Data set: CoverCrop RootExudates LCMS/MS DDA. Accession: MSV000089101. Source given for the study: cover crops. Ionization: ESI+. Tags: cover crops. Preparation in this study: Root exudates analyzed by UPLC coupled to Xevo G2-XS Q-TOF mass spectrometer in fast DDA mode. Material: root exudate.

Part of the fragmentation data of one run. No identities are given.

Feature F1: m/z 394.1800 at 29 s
(226.1453,12)
(244.1544,100)
(245.1578,10)
(376.1960,13)

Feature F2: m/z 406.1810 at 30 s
(112.1085,4)
(112.1167,4)
(144.0708,5)
(174.1467,4)
(174.1597,4)
(178.1239,14)
(226.1451,24)
(228.1584,4)
(244.1544,100)
(245.1553,6)
(262.1667,4)
(388.1966,22)
(388.2181,4)
(389.2034,7)

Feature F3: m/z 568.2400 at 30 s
(174.8990,4)
(178.1232,14)
(203.0508,4)
(208.1311,4)
(209.1414,4)
(226.1406,20)
(228.1613,12)
(243.1564,7)
(244.1526,100)
(262.1673,35)
(299.0152,4)
(550.2371,15)
(550.2563,41)
(551.2559,15)

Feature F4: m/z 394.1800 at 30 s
(226.1453,12)
(244.1547,100)
(245.1589,8)
(376.1971,14)

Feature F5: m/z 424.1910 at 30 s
(226.1492,6)
(244.1553,100)
(245.1615,10)
(262.1647,8)
(406.2079,43)
(407.2201,7)

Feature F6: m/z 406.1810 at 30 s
(112.1154,3)
(178.1243,16)
(179.1294,3)
(226.1424,22)
(226.1533,8)
(227.1455,3)
(228.1638,3)
(244.1553,100)
(245.1567,10)
(262.1602,7)
(262.1703,8)
(388.1970,26)
(389.1920,3)
(389.2042,4)

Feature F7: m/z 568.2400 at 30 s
(178.1158,5)
(178.1236,18)
(226.1474,20)
(228.1567,6)
(231.0242,5)
(244.1544,100)
(245.1583,9)
(245.1692,11)
(262.1626,28)
(263.1686,13)
(326.0866,6)
(376.9600,6)
(532.2291,7)
(550.2482,90)

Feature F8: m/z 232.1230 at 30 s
(72.0411,11)
(72.0456,24)
(83.0883,9)
(85.0273,30)
(98.0940,6)
(114.0555,56)
(114.0628,19)
(132.0665,100)
(150.1025,16)
(160.1195,7)
(201.0424,6)
(214.1435,95)
(214.1544,25)
(215.1533,7)

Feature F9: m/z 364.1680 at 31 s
(132.0656,5)
(196.1354,18)
(214.1448,100)
(215.1480,9)
(232.1576,12)
(346.1907,12)

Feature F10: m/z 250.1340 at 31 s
(98.0983,43)
(101.0613,100)
(106.0720,11)
(110.0277,25)
(119.0929,11)
(128.0360,13)
(132.0537,9)
(145.0633,8)
(149.0242,8)
(152.0734,11)
(156.1420,27)
(192.1459,8)
(204.0997,8)
(205.1349,11)

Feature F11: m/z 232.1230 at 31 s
(72.0412,10)
(72.0462,9)
(78.0368,7)
(83.0849,9)
(85.0287,29)
(85.0374,6)
(86.0327,7)
(114.0574,44)
(115.0680,7)
(132.0630,56)
(132.0709,40)
(196.1392,6)
(214.1418,100)
(214.1569,23)

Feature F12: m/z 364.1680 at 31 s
(114.0549,5)
(132.0681,7)
(196.1338,11)
(214.1455,100)
(215.1471,11)
(232.1589,13)
(264.1082,4)
(346.1799,5)
(346.1932,8)

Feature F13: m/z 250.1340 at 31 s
(65.0363,12)
(98.0981,15)
(101.0589,100)
(101.0654,27)
(110.9832,12)
(132.0459,32)
(134.1040,13)
(136.9368,8)
(137.0917,10)
(138.1320,8)
(142.9943,19)
(146.0654,12)
(161.0872,12)
(233.1521,8)

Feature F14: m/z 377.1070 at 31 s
(96.9961,14)
(98.9758,34)
(113.9953,19)
(115.0131,22)
(152.0639,14)
(161.0975,17)
(185.9985,57)
(186.0122,100)
(192.1598,22)
(200.1348,38)
(245.1531,20)
(279.0858,37)
(284.0113,26)
(299.1475,15)

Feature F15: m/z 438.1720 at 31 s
(158.0409,7)
(176.0521,7)
(201.9862,7)
(240.1189,19)
(244.2369,6)
(258.1329,100)
(259.1400,12)
(276.1326,8)
(276.1434,22)
(331.1386,6)
(381.2227,7)
(420.1805,26)
(420.1954,10)
(421.2028,9)

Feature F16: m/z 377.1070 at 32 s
(98.9767,23)
(114.0573,10)
(130.0947,14)
(154.9668,20)
(174.1534,15)
(186.0093,100)
(187.0206,11)
(205.1059,16)
(226.1576,10)
(231.0195,11)
(279.0866,18)
(279.0982,41)
(279.1086,13)
(284.0061,18)

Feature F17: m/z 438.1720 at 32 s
(83.9680,13)
(97.0354,9)
(158.0421,9)
(158.0508,13)
(201.9968,14)
(253.0197,16)
(258.1335,100)
(258.1520,19)
(259.1457,21)
(276.1430,17)
(277.1480,15)
(420.1747,14)
(420.1942,18)
(421.1903,12)

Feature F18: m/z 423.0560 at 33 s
(115.0171,9)
(154.9620,29)
(154.9730,20)
(187.0267,43)
(213.0115,39)
(231.0081,26)
(231.0195,100)
(232.0303,34)
(244.1443,15)
(244.1565,62)
(262.1682,20)
(270.9755,8)
(329.0306,17)
(406.2014,22)

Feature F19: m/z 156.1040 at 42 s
(58.0652,6)
(70.0667,15)
(77.0487,6)
(82.0637,8)
(93.0359,5)
(94.0651,8)
(96.0854,7)
(96.9379,5)
(96.9598,7)
(106.0636,5)
(111.0450,100)
(111.0668,5)
(120.0197,6)
(138.1276,7)

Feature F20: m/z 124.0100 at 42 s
(78.0348,100)
(79.0412,6)
(79.0482,4)
(80.0479,53)
(80.0554,9)
(106.0307,7)
(122.0216,8)

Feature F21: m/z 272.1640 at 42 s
(91.0611,16)
(97.0650,13)
(97.0860,18)
(114.0883,11)
(114.0948,26)
(114.1045,11)
(121.0969,8)
(135.0611,12)
(138.1288,100)
(139.9646,8)
(159.0839,10)
(172.1050,8)
(198.1102,11)
(255.1470,12)

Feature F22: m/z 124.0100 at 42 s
(78.0341,100)
(79.0417,5)
(80.0501,68)

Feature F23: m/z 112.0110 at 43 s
(68.0172,3)
(76.0188,41)
(94.0282,100)
(94.0358,34)
(95.0247,5)

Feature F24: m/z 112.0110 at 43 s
(66.0361,7)
(68.0182,6)
(75.0151,10)
(76.0196,19)
(76.0247,10)
(94.0288,100)
(95.0242,4)

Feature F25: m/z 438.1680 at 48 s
(129.9927,9)
(143.9491,8)
(158.0464,8)
(204.0113,8)
(217.9567,9)
(244.1572,13)
(258.1349,100)
(259.1439,9)
(276.1426,28)
(277.1582,23)
(375.9437,8)
(420.1765,18)
(420.1920,13)
(421.0995,7)

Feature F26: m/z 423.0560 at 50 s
(126.9691,9)
(128.9894,10)
(154.9715,14)
(185.9930,6)
(187.0284,13)
(203.0208,12)
(213.0049,21)
(213.0130,6)
(231.0204,100)
(235.0752,8)
(262.1651,6)
(274.0730,6)
(336.0038,16)
(347.0315,13)

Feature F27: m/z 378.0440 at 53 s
(98.9738,8)
(110.9768,45)
(115.0077,16)
(152.9854,9)
(154.9671,48)
(186.0072,100)
(187.0096,12)
(187.0336,24)
(213.0097,38)
(231.0151,9)
(244.0722,9)
(279.0986,33)
(280.1057,28)
(284.0048,19)

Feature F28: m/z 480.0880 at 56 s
(113.9952,8)
(124.9961,7)
(177.0363,8)
(186.0085,14)
(187.0625,7)
(189.0154,9)
(189.0266,5)
(191.0813,11)
(228.0185,100)
(243.0305,28)
(308.0067,8)
(315.0504,20)
(315.1378,6)
(333.0628,6)

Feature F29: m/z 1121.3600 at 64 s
(215.0579,7)
(397.1086,5)
(608.2838,7)
(880.0670,5)
(934.9950,5)
(955.9058,29)
(956.5159,5)
(995.0112,10)
(1045.6195,5)
(1058.4749,20)
(1076.9456,7)
(1121.3461,100)

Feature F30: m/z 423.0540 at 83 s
(110.9743,7)
(110.9791,7)
(115.0064,13)
(133.0127,4)
(154.9649,30)
(177.0137,4)
(187.0300,27)
(213.0024,20)
(213.0147,4)
(231.0172,100)
(232.0193,7)
(244.1515,5)
(329.0183,5)
(347.0331,10)

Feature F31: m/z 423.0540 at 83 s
(110.9735,9)
(115.0160,5)
(154.9615,8)
(154.9709,5)
(187.0213,4)
(187.0319,12)
(213.0074,33)
(231.0180,100)
(232.0194,8)
(244.1489,4)
(330.0230,3)

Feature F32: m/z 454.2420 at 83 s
(100.1076,22)
(100.1169,100)
(177.1353,6)
(179.0446,6)
(215.0486,5)
(228.1454,6)
(247.9707,5)
(259.0130,5)
(263.9666,11)
(264.2134,5)
(275.0183,13)
(361.0905,12)
(388.1761,4)

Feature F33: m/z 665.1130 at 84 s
(90.9686,7)
(283.9904,5)
(334.0571,4)
(429.0100,4)
(429.9584,5)
(430.0684,5)
(473.0588,100)
(473.0803,34)
(474.0722,22)
(475.0077,5)
(489.8603,6)
(492.8784,5)
(625.4675,6)
(639.9049,5)

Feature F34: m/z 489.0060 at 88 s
(139.9856,10)
(156.1434,13)
(200.9942,10)
(259.0185,16)
(276.0081,18)
(276.0608,10)
(296.9473,10)
(315.8179,13)
(368.9864,12)
(403.0369,10)
(412.9883,33)
(416.3874,10)
(471.0002,32)
(471.0207,100)

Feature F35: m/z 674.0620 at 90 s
(307.9505,5)
(357.4359,5)
(367.0097,6)
(378.9641,6)
(378.9985,6)
(441.0792,13)
(461.0229,6)
(463.0128,7)
(463.9856,5)
(481.3755,6)
(482.0147,67)
(483.0128,100)
(484.0161,6)
(580.2148,6)

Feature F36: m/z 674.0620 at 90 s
(253.0025,7)
(272.0393,7)
(290.9543,12)
(308.9527,8)
(406.9725,6)
(465.0099,36)
(477.0652,9)
(481.9842,12)
(482.0097,48)
(483.0035,76)
(483.0236,100)
(488.0231,10)
(560.5406,7)
(571.4766,5)

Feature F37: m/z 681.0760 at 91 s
(329.3322,12)
(467.0426,6)
(477.0057,6)
(480.9462,6)
(489.0191,93)
(489.0354,100)
(489.1038,6)
(490.0385,35)
(491.0095,6)
(558.6867,9)
(585.9457,6)
(619.9492,6)
(624.9705,7)
(681.0831,6)

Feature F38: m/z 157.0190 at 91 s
(53.0036,4)
(71.0137,3)
(79.0587,5)
(83.0138,11)
(85.0246,5)
(85.0336,10)
(93.0368,11)
(109.0341,6)
(111.0126,4)
(111.0446,100)
(112.0499,8)
(115.0505,3)

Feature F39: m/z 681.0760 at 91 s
(138.0577,7)
(368.9818,7)
(383.9875,3)
(401.0034,4)
(424.1937,4)
(452.0830,9)
(479.5762,3)
(485.0832,3)
(489.0231,100)
(489.0399,53)
(490.0120,9)
(490.0288,24)
(490.9984,4)
(681.0673,6)

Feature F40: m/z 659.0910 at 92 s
(449.0269,4)
(449.0432,13)
(467.0151,11)
(467.0441,100)
(468.0519,16)
(483.0256,3)

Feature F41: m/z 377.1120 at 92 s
(115.0097,13)
(116.0991,12)
(154.9595,13)
(154.9682,17)
(171.0578,12)
(177.0370,20)
(185.9115,13)
(187.0240,26)
(197.0126,12)
(201.0451,14)
(261.0226,12)
(266.8779,33)
(279.0911,100)
(287.1038,15)

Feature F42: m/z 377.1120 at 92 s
(100.1188,78)
(130.9799,28)
(144.0738,35)
(153.0331,28)
(188.9301,47)
(201.0501,55)
(228.1616,41)
(231.0140,33)
(232.0219,40)
(245.0918,28)
(262.1025,31)
(279.0898,100)
(279.1028,73)
(304.1177,29)

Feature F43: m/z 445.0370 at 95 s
(117.0238,6)
(150.9711,7)
(172.1350,7)
(209.0132,8)
(252.9945,40)
(253.0043,100)
(280.9991,6)
(297.9738,6)
(305.0813,7)
(350.9993,10)
(378.1478,9)
(409.0493,6)
(427.0390,10)
(427.0576,11)

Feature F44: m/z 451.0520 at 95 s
(160.9258,4)
(160.9795,4)
(162.9483,4)
(219.0212,5)
(237.0309,19)
(241.0096,14)
(258.9947,4)
(259.0156,100)
(259.0364,9)
(260.0214,9)
(290.9485,4)
(335.0638,6)
(387.0009,4)
(433.0526,10)

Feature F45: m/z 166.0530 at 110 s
(77.0411,4)
(82.0392,4)
(84.9602,100)
(84.9659,21)
(91.0530,16)
(103.0500,6)
(103.0562,12)
(110.9799,7)
(120.0746,3)
(120.0850,7)
(121.0642,3)
(123.0729,12)
(124.0722,10)
(151.0678,10)

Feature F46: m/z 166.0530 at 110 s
(79.0502,5)
(84.9562,38)
(84.9614,100)
(91.0507,5)
(92.0584,9)
(103.0532,29)
(103.0653,11)
(108.0777,4)
(120.0809,16)
(120.0874,7)
(123.0658,8)
(133.0196,6)
(136.0370,4)
(163.0593,5)

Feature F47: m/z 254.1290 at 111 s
(98.0596,9)
(125.0752,12)
(133.9147,10)
(150.9759,16)
(151.0161,14)
(164.1210,6)
(166.0912,12)
(167.1131,13)
(168.1239,6)
(177.0486,7)
(192.1055,7)
(193.0941,6)
(195.1143,100)
(195.9119,6)

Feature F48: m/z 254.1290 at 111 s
(90.0103,7)
(96.9594,6)
(98.0603,6)
(125.0686,16)
(133.9152,27)
(150.9153,20)
(151.0059,7)
(165.0256,7)
(167.1111,9)
(167.1245,23)
(168.1207,7)
(176.1476,8)
(195.1151,100)
(196.1140,8)

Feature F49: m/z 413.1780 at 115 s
(152.0457,100)
(220.1226,11)
(224.0036,16)
(224.0162,9)
(228.0315,9)
(244.1517,25)
(244.1884,9)
(263.1685,11)
(266.9413,8)
(280.9987,7)
(299.9211,9)
(338.1606,7)
(358.8175,9)
(373.1935,11)

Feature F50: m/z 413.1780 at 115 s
(58.0694,6)
(83.0473,11)
(108.0588,7)
(152.0488,100)
(153.0569,11)
(162.0823,10)
(181.0194,7)
(244.1556,22)
(254.0809,9)
(262.1777,6)
(288.8821,6)
(298.0154,8)
(351.0464,7)
(367.1585,6)

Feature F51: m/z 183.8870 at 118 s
(56.9459,7)
(56.9697,14)
(84.9585,37)
(84.9642,100)
(98.9633,9)
(102.0633,17)
(102.9265,7)
(105.0715,15)
(108.0468,6)
(120.0545,15)
(120.0631,8)
(124.8913,11)
(124.8986,60)
(126.0562,6)

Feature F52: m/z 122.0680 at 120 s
(77.0401,48)
(79.0538,66)
(80.0607,6)
(81.0714,10)
(81.0763,4)
(95.0937,6)
(103.0587,5)
(105.0563,4)
(106.0651,100)
(107.0719,52)
(107.0785,28)
(108.0839,5)
(120.0808,26)
(120.0893,8)

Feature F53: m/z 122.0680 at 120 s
(77.0389,48)
(79.0542,77)
(79.0596,17)
(80.0602,9)
(93.0719,4)
(106.0672,100)
(107.0730,71)
(118.0778,4)
(120.0790,26)
(120.0872,24)

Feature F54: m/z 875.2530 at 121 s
(229.0762,4)
(275.0736,3)
(525.1113,4)
(569.1374,4)
(632.1790,3)
(632.6777,4)
(635.0760,3)
(653.2023,3)
(683.0449,8)
(774.5098,3)
(785.2498,3)
(837.0929,3)
(856.7441,5)
(875.2493,100)

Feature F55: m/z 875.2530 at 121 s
(145.0487,7)
(254.0775,9)
(283.1078,5)
(433.1356,5)
(452.1592,7)
(544.0356,5)
(547.1468,9)
(560.6581,6)
(596.2034,5)
(667.5255,5)
(668.1208,7)
(741.0215,5)
(812.0502,5)
(875.2490,100)

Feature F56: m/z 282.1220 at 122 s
(100.0755,6)
(109.0999,5)
(127.0833,4)
(132.0965,5)
(134.0646,5)
(135.0677,13)
(136.0612,100)
(164.0790,14)
(172.8699,6)
(176.1112,7)
(177.0570,7)
(212.1428,7)
(236.1505,5)
(237.1507,13)

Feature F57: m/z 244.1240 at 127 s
(69.0352,7)
(83.0874,6)
(96.0453,100)
(97.0309,20)
(112.1117,10)
(115.0400,9)
(115.0470,6)
(126.0547,9)
(127.0398,6)
(144.0645,31)
(162.0804,17)
(178.1213,11)
(178.1315,6)
(226.1428,14)

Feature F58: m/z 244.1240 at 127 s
(83.0914,22)
(85.0292,7)
(96.0451,100)
(97.0304,30)
(100.0416,9)
(112.1117,17)
(115.0420,11)
(144.0635,18)
(144.0708,23)
(162.0757,13)
(178.1184,8)
(178.1266,12)
(182.1239,9)
(226.1492,45)

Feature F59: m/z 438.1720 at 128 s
(127.0372,3)
(158.0443,9)
(158.0518,7)
(176.0584,4)
(178.1283,4)
(240.1274,13)
(258.1350,100)
(259.1345,11)
(276.1392,15)
(276.1572,14)
(277.1386,4)
(312.1592,4)
(420.1898,31)
(421.1932,4)

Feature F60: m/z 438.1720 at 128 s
(85.0317,5)
(96.0479,3)
(158.0445,3)
(158.1028,4)
(176.0551,5)
(176.0674,3)
(240.1210,9)
(258.1344,100)
(259.1379,15)
(259.1515,9)
(276.1449,31)
(402.1799,6)
(420.1866,30)
(420.2055,6)

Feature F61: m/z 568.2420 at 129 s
(108.0840,10)
(178.1177,14)
(178.1328,61)
(226.1452,48)
(235.0239,13)
(244.1537,100)
(244.1706,19)
(262.1569,36)
(262.1687,35)
(376.0646,11)
(388.1861,10)
(411.0563,11)
(550.2499,77)
(551.2578,15)

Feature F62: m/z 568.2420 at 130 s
(127.0402,10)
(177.0363,23)
(178.1199,19)
(212.9318,9)
(226.1453,43)
(228.1647,12)
(244.1579,100)
(262.1611,31)
(262.1754,17)
(388.2063,27)
(515.0877,12)
(550.2515,19)
(550.2671,36)
(551.2604,13)

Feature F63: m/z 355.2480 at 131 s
(74.0615,16)
(113.1154,5)
(143.9605,5)
(144.9581,5)
(156.1371,100)
(156.1489,21)
(157.1394,11)
(158.1174,25)
(171.9484,6)
(197.0556,5)
(229.9892,4)
(253.0435,6)
(254.8600,6)
(274.9113,5)

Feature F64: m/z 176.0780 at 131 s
(72.9888,24)
(72.9956,20)
(88.9854,21)
(91.0516,21)
(95.0615,28)
(116.0506,17)
(116.9762,20)
(132.0806,100)
(133.0572,14)
(133.0901,68)
(134.0937,59)
(134.1011,57)
(135.0990,19)
(135.1046,16)

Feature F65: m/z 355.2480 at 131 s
(74.0608,13)
(74.0685,7)
(121.1041,7)
(130.0917,7)
(137.0560,5)
(156.1388,100)
(157.1358,6)
(157.1434,9)
(224.0728,6)
(249.1818,6)
(256.0894,7)
(295.1695,5)
(304.0262,5)
(338.2259,12)

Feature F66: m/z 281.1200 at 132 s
(60.0807,4)
(107.0492,9)
(133.0649,9)
(134.0604,100)
(135.0636,5)
(147.0466,5)
(148.0775,9)
(176.0714,11)
(235.1447,98)
(236.1478,10)

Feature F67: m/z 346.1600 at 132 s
(108.0485,16)
(113.0671,7)
(114.0865,8)
(132.0681,10)
(174.1434,12)
(179.0455,14)
(184.0925,13)
(192.1574,8)
(202.0908,11)
(206.0775,9)
(214.1433,100)
(236.1669,8)
(274.0905,8)
(328.1584,9)

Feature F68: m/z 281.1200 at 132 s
(60.0824,5)
(107.0505,12)
(118.0868,3)
(133.0655,7)
(134.0604,100)
(147.0452,4)
(148.0744,4)
(176.0721,14)
(235.1438,91)
(236.1451,7)
(236.1565,4)

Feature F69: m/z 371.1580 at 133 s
(90.0631,7)
(112.1100,9)
(120.0641,7)
(130.0511,21)
(164.0806,10)
(172.1321,100)
(177.0659,13)
(181.0192,6)
(200.1441,7)
(222.1262,6)
(264.1105,8)
(282.1781,11)
(311.1548,15)
(330.0273,10)

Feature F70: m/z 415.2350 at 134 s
(88.0384,6)
(88.0443,8)
(116.0351,19)
(134.0461,84)
(156.1030,7)
(173.1509,8)
(198.1526,6)
(208.0508,7)
(215.0644,6)
(216.1218,100)
(216.1305,59)
(217.1277,14)
(275.0741,7)
(380.0974,6)

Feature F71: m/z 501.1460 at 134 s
(168.0381,38)
(187.0810,26)
(197.0371,19)
(208.0683,29)
(243.1492,19)
(287.0814,20)
(298.0908,90)
(299.0929,24)
(300.9670,26)
(335.1643,20)
(398.9509,24)
(404.1529,18)
(429.1551,100)
(429.1685,41)

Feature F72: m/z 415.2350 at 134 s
(88.0399,16)
(88.0451,8)
(116.0365,16)
(134.0411,32)
(134.0476,41)
(134.0571,9)
(135.0515,11)
(143.0303,4)
(216.1249,100)
(217.1288,11)
(231.1069,4)
(255.1183,9)
(282.0602,5)
(317.0757,5)

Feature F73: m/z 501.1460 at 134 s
(222.1340,46)
(226.0708,100)
(244.0720,30)
(253.0202,26)
(267.0880,28)
(275.0926,22)
(277.9607,29)
(298.0898,96)
(309.1001,25)
(411.1369,34)
(429.1451,78)
(429.1642,73)
(441.1100,22)
(501.1483,45)

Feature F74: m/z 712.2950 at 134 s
(162.0741,4)
(244.1578,9)
(244.1668,7)
(262.1610,5)
(353.1792,4)
(386.1858,12)
(406.1962,4)
(406.2075,12)
(533.2413,7)
(554.0753,4)
(579.1288,6)
(606.1200,6)
(637.1598,5)
(712.3035,100)

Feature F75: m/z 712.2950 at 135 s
(100.1091,2)
(134.0525,2)
(244.1528,6)
(244.1663,5)
(378.0159,2)
(393.7907,5)
(401.1429,4)
(405.1718,9)
(406.2079,4)
(501.5367,3)
(519.2182,2)
(570.4168,3)
(578.1199,3)
(712.3025,100)

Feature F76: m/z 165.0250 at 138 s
(77.0416,88)
(78.0420,13)
(91.0553,100)
(92.0535,30)
(92.0584,50)
(94.0390,35)
(95.0502,53)
(95.0572,34)
(96.0645,8)
(107.0485,8)
(109.0663,20)
(119.0441,16)
(119.0554,54)
(123.0430,18)

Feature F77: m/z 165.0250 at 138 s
(66.0425,13)
(77.0394,68)
(77.0459,14)
(78.0428,12)
(91.0549,100)
(92.0585,26)
(92.0675,19)
(95.0519,51)
(107.0692,11)
(119.0469,12)
(119.0526,24)
(122.0612,8)
(123.0465,24)
(129.0538,7)

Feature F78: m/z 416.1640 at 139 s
(100.0798,6)
(165.0658,6)
(202.1195,7)
(215.0541,11)
(219.0260,13)
(222.1293,6)
(245.0576,12)
(245.0676,15)
(255.1082,7)
(273.0926,7)
(275.0765,100)
(276.0754,9)
(398.2371,6)
(399.2033,6)

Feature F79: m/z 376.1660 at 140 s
(226.1460,13)
(244.1547,100)
(245.1576,7)

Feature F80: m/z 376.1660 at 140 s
(144.0650,4)
(226.1446,14)
(244.1558,100)
(245.1575,9)
(245.1705,3)

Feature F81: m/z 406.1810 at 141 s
(112.1106,4)
(178.1237,11)
(226.1451,31)
(244.1550,100)
(245.1588,5)
(245.1684,3)
(262.1617,7)
(262.1735,6)
(388.1977,29)
(389.2043,3)

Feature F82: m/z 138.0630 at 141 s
(55.9387,59)
(55.9419,21)
(78.9544,22)
(79.0329,18)
(79.0499,20)
(79.0576,33)
(81.0732,39)
(82.0305,18)
(95.0769,25)
(97.9758,43)
(108.0824,100)
(108.0919,22)
(109.0896,29)
(121.0836,22)

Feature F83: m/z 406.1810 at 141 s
(178.1263,15)
(226.1446,29)
(228.1604,4)
(244.1545,100)
(245.1586,9)
(262.1674,11)
(388.1973,25)

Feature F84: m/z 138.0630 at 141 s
(55.9357,100)
(77.0426,33)
(91.0584,45)
(93.0710,14)
(94.0648,32)
(96.0792,13)
(96.9513,12)
(108.0816,26)
(109.0553,12)
(110.1002,38)
(122.0637,13)
(123.0631,20)
(136.0725,13)
(136.0813,22)

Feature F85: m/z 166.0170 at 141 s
(69.0482,5)
(84.9583,100)
(84.9650,54)
(93.0356,10)
(93.0666,10)
(94.0346,8)
(107.0537,6)
(119.0729,6)
(120.0437,14)
(120.0515,19)
(122.0623,15)
(122.0984,6)
(123.0710,7)
(148.0459,20)

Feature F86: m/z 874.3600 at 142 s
(226.1495,3)
(244.1598,2)
(262.1589,2)
(262.1805,2)
(367.9753,1)
(388.1881,1)
(394.2227,2)
(514.0403,2)
(681.7911,1)
(743.0492,2)
(790.4490,3)
(856.3349,3)
(857.3455,2)
(874.3608,100)

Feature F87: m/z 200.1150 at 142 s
(98.0967,41)
(100.0579,3)
(112.0571,3)
(114.0723,7)
(140.0888,21)
(142.1035,100)
(182.1351,36)
(183.1399,4)

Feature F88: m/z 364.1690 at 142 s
(132.0623,6)
(132.0705,4)
(196.1345,21)
(214.1437,100)
(215.1407,4)
(215.1512,10)
(232.1499,7)
(232.1624,12)
(346.1819,7)
(346.1957,7)

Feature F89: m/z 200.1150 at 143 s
(98.0965,48)
(100.0559,4)
(114.0735,11)
(140.0885,23)
(142.1037,100)
(143.1080,6)
(182.1353,38)

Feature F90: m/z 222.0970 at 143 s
(98.9763,23)
(105.0729,24)
(108.0794,53)
(109.0652,21)
(120.0788,28)
(121.0904,27)
(134.0974,100)
(137.0798,20)
(140.0568,22)
(143.0304,25)
(146.0658,27)
(160.0762,25)
(162.1240,24)
(178.0856,21)

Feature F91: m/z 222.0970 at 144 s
(79.0547,43)
(91.0551,63)
(117.0778,45)
(117.8917,42)
(119.0909,90)
(131.0746,100)
(134.0958,85)
(140.1084,66)
(145.1026,40)
(160.1159,63)
(162.1352,70)
(163.0959,74)
(164.1172,55)
(176.1160,45)
